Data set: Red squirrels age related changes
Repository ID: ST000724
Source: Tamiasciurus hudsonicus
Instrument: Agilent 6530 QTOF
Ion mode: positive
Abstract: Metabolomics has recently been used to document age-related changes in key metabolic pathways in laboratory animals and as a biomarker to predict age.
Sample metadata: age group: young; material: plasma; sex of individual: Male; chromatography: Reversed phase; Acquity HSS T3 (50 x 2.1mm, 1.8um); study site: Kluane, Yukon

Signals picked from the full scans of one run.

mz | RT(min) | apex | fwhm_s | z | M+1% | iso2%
492.311 | 21.40 | 4.7e3 | 4 | 1 | 46 | 15
429.275 | 21.40 | 3.7e3 | 4 | - | - | -
141.959 | 21.41 | 1.9e4 | 35 | - | - | -
490.293 | 21.41 | 5.8e3 | 4 | 1 | 34 | -
468.309 | 21.42 | 1.1e4 | 4 | 1 | 37 | -
271.227 | 21.45 | 5.9e3 | 5 | 1 | 23 | -
321.237 | 21.46 | 6.4e3 | 6 | - | - | -
237.220 | 21.46 | 3.3e3 | 3 | - | - | -
158.998 | 21.47 | 5.3e3 | 35 | - | - | -
247.227 | 21.47 | 5.1e3 | 4 | - | - | -
392.277 | 21.47 | 4.8e3 | 3 | - | - | -
379.247 | 21.47 | 4.4e3 | 5 | - | - | -
452.314 | 21.47 | 4.1e3 | 4 | - | - | -
182.984 | 21.48 | 4.5e3 | 35 | - | - | -
343.132 | 21.49 | 1.5e4 | 4 | 1 | 20 | 18
172.115 | 21.50 | 9.1e3 | 4 | - | - | -
373.238 | 21.51 | 8.1e3 | 4 | 1 | 22 | -
220.119 | 21.51 | 3.7e3 | 4 | - | - | -
289.180 | 21.52 | 7.3e3 | 3 | - | - | -
421.236 | 21.52 | 7.0e3 | 4 | - | - | -
225.185 | 21.52 | 6.7e3 | 3 | 1 | 21 | -
351.250 | 21.52 | 5.7e3 | 22 | - | - | -
249.185 | 21.52 | 4.3e3 | 4 | 1 | 20 | -
399.252 | 21.52 | 4.1e3 | 3 | - | - | -
475.306 | 21.52 | 3.1e3 | 6 | 1 | 27 | -
255.231 | 21.53 | 1.8e4 | 4 | 1 | 19 | -
531.315 | 21.53 | 1.6e4 | 3 | 1 | 31 | -
307.226 | 21.53 | 9.2e3 | 5 | - | - | -
237.221 | 21.53 | 3.7e3 | 4 | - | - | -
493.362 | 21.54 | 1.4e4 | 3 | 1 | 36 | -
323.217 | 21.54 | 8.6e3 | 4 | 1 | 22 | -
318.214 | 21.54 | 6.9e3 | 4 | - | - | -
277.215 | 21.54 | 5.6e3 | 3 | - | - | -
561.378 | 21.55 | 9.5e3 | 7 | 1 | 35 | 12
633.412 | 21.55 | 6.5e3 | 5 | 1 | 48 | -
471.376 | 21.55 | 4.5e3 | 4 | 1 | 33 | -
562.379 | 21.55 | 4.0e3 | 7 | 1 | 29 | -
777.404 | 21.56 | 1.5e4 | 7 | 1 | 45 | -
325.238 | 21.56 | 9.8e3 | 5 | - | - | -
253.215 | 21.57 | 8.1e3 | 4 | 1 | 19 | -
609.413 | 21.57 | 6.3e3 | 3 | 1 | 41 | -
663.427 | 21.57 | 5.5e3 | 3 | 1 | 48 | 25
189.591 | 21.57 | 4.5e3 | 4 | - | - | -
316.232 | 21.57 | 3.9e3 | 4 | - | - | -
349.236 | 21.57 | 2.1e4 | 7 | 1 | 22 | -
313.236 | 21.57 | 1.6e4 | 4 | 1 | 20 | -
291.246 | 21.57 | 3.2e3 | 3 | - | - | -
375.248 | 21.57 | 3.0e3 | 5 | - | - | -
635.428 | 21.58 | 1.1e4 | 5 | 1 | 46 | -
405.263 | 21.58 | 4.8e3 | 14 | 1 | 28 | -
335.200 | 21.59 | 1.2e4 | 2 | - | - | -
379.248 | 21.59 | 4.1e3 | 8 | - | - | -
433.328 | 21.59 | 3.4e3 | 2 | - | - | -
443.263 | 21.60 | 5.8e3 | 4 | - | - | -
395.276 | 21.61 | 4.4e3 | 4 | - | - | -
289.252 | 21.61 | 4.3e3 | 2 | - | - | -
331.226 | 21.61 | 4.3e3 | 5 | - | - | -
126.983 | 21.62 | 4.9e3 | 35 | - | - | -
579.423 | 21.63 | 9.0e3 | 3 | 1 | 39 | -
128.987 | 21.63 | 3.5e3 | 34 | - | - | -
287.236 | 21.64 | 1.3e4 | 4 | 1 | 22 | -
253.632 | 21.64 | 1.1e4 | 4 | 2 | 28 | -
357.260 | 21.65 | 1.0e4 | 4 | 1 | 24 | -
419.245 | 21.65 | 3.9e3 | 3 | - | - | -
503.334 | 21.66 | 7.8e3 | 4 | 1 | 33 | 16
281.240 | 21.66 | 3.7e3 | 4 | - | - | -
110.009 | 21.66 | 3.7e3 | 33 | - | - | -
483.362 | 21.67 | 3.3e3 | 4 | - | - | -
347.255 | 21.68 | 1.4e4 | 4 | 1 | 27 | -
542.324 | 21.68 | 9.5e3 | 4 | 1 | 37 | -
289.251 | 21.68 | 4.9e3 | 3 | - | - | -
564.310 | 21.68 | 4.3e3 | 4 | 1 | 47 | -
381.236 | 21.68 | 3.8e3 | 3 | - | - | -
373.237 | 21.69 | 8.9e3 | 9 | 1 | 36 | -
255.230 | 21.69 | 6.6e3 | 3 | 1 | 18 | -
329.247 | 21.69 | 6.4e3 | 4 | - | - | -
321.235 | 21.69 | 5.6e3 | 4 | - | - | -
455.279 | 21.70 | 1.7e4 | 4 | 1 | 26 | -
285.222 | 21.70 | 1.2e4 | 4 | 1 | 27 | -
627.439 | 21.70 | 4.7e3 | 2 | 1 | 41 | -
621.447 | 21.70 | 3.7e3 | 3 | 1 | 41 | -
433.291 | 21.70 | 3.4e3 | 5 | 1 | 45 | -
351.187 | 21.71 | 1.3e4 | 4 | - | - | -
313.237 | 21.71 | 1.2e4 | 4 | 1 | 21 | -
341.210 | 21.71 | 9.0e3 | 8 | 1 | 23 | -
309.235 | 21.71 | 6.4e3 | 2 | - | - | -
330.263 | 21.71 | 6.2e3 | 4 | - | - | -
379.253 | 21.71 | 6.0e3 | 4 | 1 | 36 | -
637.441 | 21.71 | 3.4e3 | 3 | - | - | -
237.185 | 21.72 | 1.1e4 | 3 | 1 | 20 | -
383.222 | 21.72 | 8.8e3 | 2 | 1 | 27 | -
401.287 | 21.72 | 7.4e3 | 3 | 1 | 23 | -
278.640 | 21.72 | 6.2e3 | 4 | - | - | -
361.249 | 21.72 | 3.5e3 | 5 | - | - | -
349.236 | 21.72 | 3.3e3 | 7 | - | - | -
369.165 | 21.72 | 3.2e3 | 4 | - | - | -
266.640 | 21.73 | 6.5e3 | 5 | - | - | -
427.251 | 21.73 | 4.7e3 | 2 | - | - | -
513.327 | 21.73 | 3.7e3 | 5 | - | - | -
211.205 | 21.73 | 3.6e3 | 4 | - | - | -
509.325 | 21.73 | 3.2e3 | 5 | - | - | -
425.231 | 21.75 | 2.0e4 | 3 | 1 | 24 | -
429.297 | 21.75 | 1.5e4 | 3 | 1 | 31 | -
476.282 | 21.75 | 6.0e3 | 4 | - | - | -
385.242 | 21.75 | 4.7e3 | 3 | - | - | -
267.222 | 21.75 | 4.4e3 | 3 | 1 | 22 | -
365.262 | 21.75 | 3.1e3 | 3 | 1 | 35 | -
184.986 | 21.76 | 1.5e4 | 29 | 1 | 10 | -
445.308 | 21.76 | 6.7e3 | 6 | - | - | -
403.248 | 21.76 | 4.8e3 | 6 | 1 | 31 | -
167.013 | 21.76 | 4.7e3 | 36 | - | - | -
485.320 | 21.76 | 3.4e3 | 5 | - | - | -
116.986 | 21.77 | 5.2e3 | 35 | - | - | -
363.253 | 21.77 | 3.4e3 | 5 | 1 | 34 | -
140.961 | 21.77 | 3.0e3 | 34 | - | - | -
351.247 | 21.77 | 9.2e3 | 9 | 1 | 25 | -
431.280 | 21.77 | 6.1e3 | 5 | 1 | 25 | -
282.277 | 21.77 | 4.6e3 | 2 | - | - | -
372.308 | 21.77 | 3.7e3 | 3 | - | - | -
287.225 | 21.78 | 8.7e3 | 4 | - | - | -
311.218 | 21.78 | 5.3e3 | 4 | - | - | -
168.099 | 21.78 | 4.0e3 | 4 | - | - | -
111.117 | 21.79 | 1.3e4 | 4 | 1 | 12 | -
304.247 | 21.79 | 7.6e3 | 3 | - | - | -
315.233 | 21.80 | 9.8e3 | 4 | - | - | -
255.227 | 21.80 | 3.0e3 | 4 | - | - | -
489.337 | 21.81 | 4.4e3 | 3 | - | - | -
317.217 | 21.81 | 3.7e3 | 4 | - | - | -
293.212 | 21.82 | 1.1e4 | 4 | - | - | -
639.459 | 21.82 | 5.5e3 | 6 | 1 | 33 | -
447.287 | 21.82 | 3.8e3 | 5 | - | - | -
483.312 | 21.82 | 3.7e3 | 4 | - | - | -
402.239 | 21.82 | 1.1e4 | 4 | - | - | -
305.243 | 21.82 | 5.9e3 | 4 | 1 | 26 | -
355.188 | 21.82 | 5.9e3 | 5 | - | - | -
641.467 | 21.82 | 5.9e3 | 3 | 1 | 34 | -
369.382 | 21.82 | 3.8e3 | 4 | - | - | -
663.444 | 21.82 | 3.3e3 | 2 | - | - | -
267.230 | 21.82 | 3.2e3 | 3 | - | - | -
263.236 | 21.83 | 1.1e4 | 5 | - | - | -
290.639 | 21.83 | 8.2e3 | 3 | - | - | -
506.324 | 21.83 | 7.4e3 | 4 | 1 | 53 | -
387.250 | 21.83 | 6.3e3 | 3 | - | - | -
342.204 | 21.83 | 6.3e3 | 5 | - | - | -
271.159 | 21.83 | 5.8e3 | 4 | - | - | -
140.583 | 21.83 | 5.5e3 | 4 | - | - | -
430.388 | 21.83 | 4.8e3 | 4 | - | - | -
318.152 | 21.83 | 3.8e3 | 2 | - | - | -
443.293 | 21.83 | 3.5e3 | 4 | - | - | -
264.256 | 21.83 | 3.4e3 | 3 | - | - | -
357.182 | 21.83 | 3.3e3 | 4 | - | - | -
271.237 | 21.83 | 3.2e3 | 12 | - | - | -
439.310 | 21.84 | 2.0e4 | 3 | 1 | 32 | -
327.152 | 21.84 | 1.7e4 | 4 | 1 | 24 | -
296.131 | 21.84 | 1.4e4 | 4 | 1 | 22 | 97
285.138 | 21.84 | 1.3e4 | 4 | - | - | -
299.259 | 21.84 | 1.2e4 | 6 | 1 | 24 | -
394.209 | 21.84 | 1.1e4 | 4 | - | - | -
383.222 | 21.84 | 8.1e3 | 3 | - | - | -
537.379 | 21.84 | 6.9e3 | 3 | - | - | -
307.122 | 21.84 | 6.0e3 | 3 | 1 | 21 | -
245.150 | 21.84 | 5.9e3 | 3 | - | - | -
377.200 | 21.84 | 5.5e3 | 4 | - | - | -
296.204 | 21.84 | 5.3e3 | 3 | - | - | -
355.194 | 21.84 | 5.2e3 | 7 | - | - | -
528.307 | 21.84 | 5.1e3 | 3 | - | - | -
300.128 | 21.84 | 4.9e3 | 4 | - | - | -
480.334 | 21.84 | 4.3e3 | 3 | - | - | -
356.277 | 21.84 | 3.6e3 | 4 | - | - | -
201.183 | 21.84 | 3.5e3 | 4 | - | - | -
523.289 | 21.84 | 3.3e3 | 6 | - | - | -
529.307 | 21.84 | 3.2e3 | 2 | - | - | -
267.232 | 21.85 | 4.1e3 | 4 | - | - | -
512.339 | 21.85 | 3.0e3 | 4 | - | - | -
298.250 | 21.86 | 8.6e3 | 2 | - | - | -
598.267 | 21.86 | 6.2e3 | 3 | 1 | 38 | 38
407.187 | 21.86 | 5.5e3 | 3 | - | - | -
437.234 | 21.86 | 4.3e3 | 3 | - | - | -
104.107 | 21.86 | 3.7e3 | 5 | - | - | -
400.378 | 21.86 | 3.4e3 | 3 | - | - | -
592.252 | 21.86 | 3.0e3 | 4 | - | - | -
500.282 | 21.87 | 1.1e4 | 3 | - | - | -
537.798 | 21.87 | 8.2e3 | 3 | - | - | -
287.626 | 21.87 | 5.0e3 | 4 | - | - | -
286.625 | 21.87 | 4.3e3 | 4 | - | - | -
291.198 | 21.87 | 4.1e3 | 4 | - | - | -
501.295 | 21.87 | 3.9e3 | 4 | - | - | -
602.281 | 21.87 | 3.7e3 | 3 | - | - | -
426.755 | 21.87 | 3.7e3 | 5 | 2 | 68 | -
504.308 | 21.88 | 1.3e4 | 4 | 1 | 34 | -
427.764 | 21.88 | 8.9e3 | 4 | 2 | 52 | -
453.301 | 21.88 | 5.2e3 | 3 | - | - | -
314.270 | 21.88 | 3.5e3 | 5 | - | - | -
525.299 | 21.88 | 1.2e4 | 3 | 2 | 56 | -
428.374 | 21.89 | 2.1e4 | 4 | 1 | 31 | -
415.764 | 21.89 | 8.4e3 | 5 | 2 | 50 | -
574.267 | 21.89 | 3.1e3 | 4 | - | - | -
987.641 | 21.90 | 8.9e3 | 3 | - | - | -
498.264 | 21.90 | 7.5e3 | 4 | - | - | -
425.221 | 21.90 | 5.1e3 | 3 | - | - | -
